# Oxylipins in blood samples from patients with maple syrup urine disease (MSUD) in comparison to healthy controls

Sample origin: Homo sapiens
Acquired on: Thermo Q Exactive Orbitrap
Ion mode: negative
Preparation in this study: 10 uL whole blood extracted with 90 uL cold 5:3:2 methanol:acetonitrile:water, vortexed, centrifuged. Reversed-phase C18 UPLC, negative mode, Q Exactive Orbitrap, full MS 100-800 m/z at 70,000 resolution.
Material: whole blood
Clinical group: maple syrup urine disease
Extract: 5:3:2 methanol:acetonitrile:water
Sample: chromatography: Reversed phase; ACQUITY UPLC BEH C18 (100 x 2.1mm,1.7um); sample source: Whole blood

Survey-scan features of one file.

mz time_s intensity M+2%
106.040 22 1.1e7 -
136.050 22 2.0e6 -
122.035 22 1.8e6 -
148.051 22 1.7e6 -
163.062 22 1.4e6 -
132.055 22 1.4e6 -
134.035 22 1.3e6 -
145.051 22 1.0e6 -
107.035 22 9.7e5 -
137.034 22 7.1e5 -
118.040 22 6.6e5 -
164.046 22 6.5e5 -
159.067 22 6.4e5 -
152.045 22 6.1e5 -
140.045 23 8.4e5 -
175.062 23 6.9e5 -
130.982 32 6.9e6 14
164.934 32 2.4e6 12
148.949 32 1.3e6 41
340.947 32 7.0e5 -
158.978 33 2.5e7 15
386.940 33 3.5e6 -
159.978 33 3.0e6 4
387.941 33 1.6e6 -
388.937 33 1.4e6 -
278.915 33 1.1e6 30
246.961 33 6.2e5 -
174.955 34 1.1e7 1
264.928 34 8.1e5 -
272.959 34 1.9e7 27
402.917 34 3.6e6 29
244.964 34 2.2e6 -
262.930 34 1.4e6 -
418.895 34 9.8e5 22
516.897 34 9.5e5 46
294.893 34 6.1e5 16
288.937 34 9.2e6 14
146.960 34 1.9e6 -
304.914 34 1.3e6 -
114.987 34 7.6e5 -
259.079 35 9.8e5 -
356.924 35 7.1e5 23
440.883 35 1.4e6 38
424.908 35 1.2e6 31
128.958 36 7.1e6 11
226.966 36 5.4e6 15
394.889 36 3.8e6 25
242.939 36 3.2e6 23
310.927 36 2.7e6 20
326.901 36 2.5e6 28
378.915 36 2.0e6 17
294.953 36 1.4e6 14
258.917 36 7.0e5 -
462.877 36 6.5e5 -
410.863 36 2.6e6 31
348.896 36 2.2e6 -
432.857 36 1.4e6 -
516.818 36 1.4e6 -
180.972 36 1.2e6 -
145.097 36 1.2e6 -
478.851 36 8.8e5 -
248.960 36 8.6e5 -
212.920 36 8.5e5 -
500.845 36 8.4e5 -
562.813 36 7.6e5 -
616.754 36 7.4e5 -
416.883 36 6.8e5 -
584.806 36 6.8e5 -
494.826 36 6.4e5 -
213.085 36 6.3e5 -
630.800 36 6.1e5 -
112.984 37 1.3e7 -
128.958 37 1.1e7 7
280.908 37 3.7e6 -
364.870 37 2.7e6 -
296.882 37 2.3e6 -
196.946 37 1.9e6 -
448.831 37 1.5e6 -
532.793 37 1.3e6 -
380.844 37 1.3e6 -
600.780 37 9.0e5 -
464.805 37 6.3e5 -
264.952 37 2.0e8 2
338.989 37 1.7e8 3
166.974 37 2.1e7 -
286.934 37 1.1e7 -
360.971 37 6.7e6 -
308.978 37 5.8e6 -
369.000 37 3.3e6 -
340.864 37 2.6e6 -
324.890 37 2.5e6 -
460.906 37 2.4e6 -
246.941 37 2.2e6 -
444.932 37 2.1e6 -
408.851 37 2.0e6 -
380.015 37 1.8e6 -
604.070 37 1.7e6 -
386.869 37 1.6e6 -
424.825 37 1.6e6 -
176.935 37 1.5e6 -
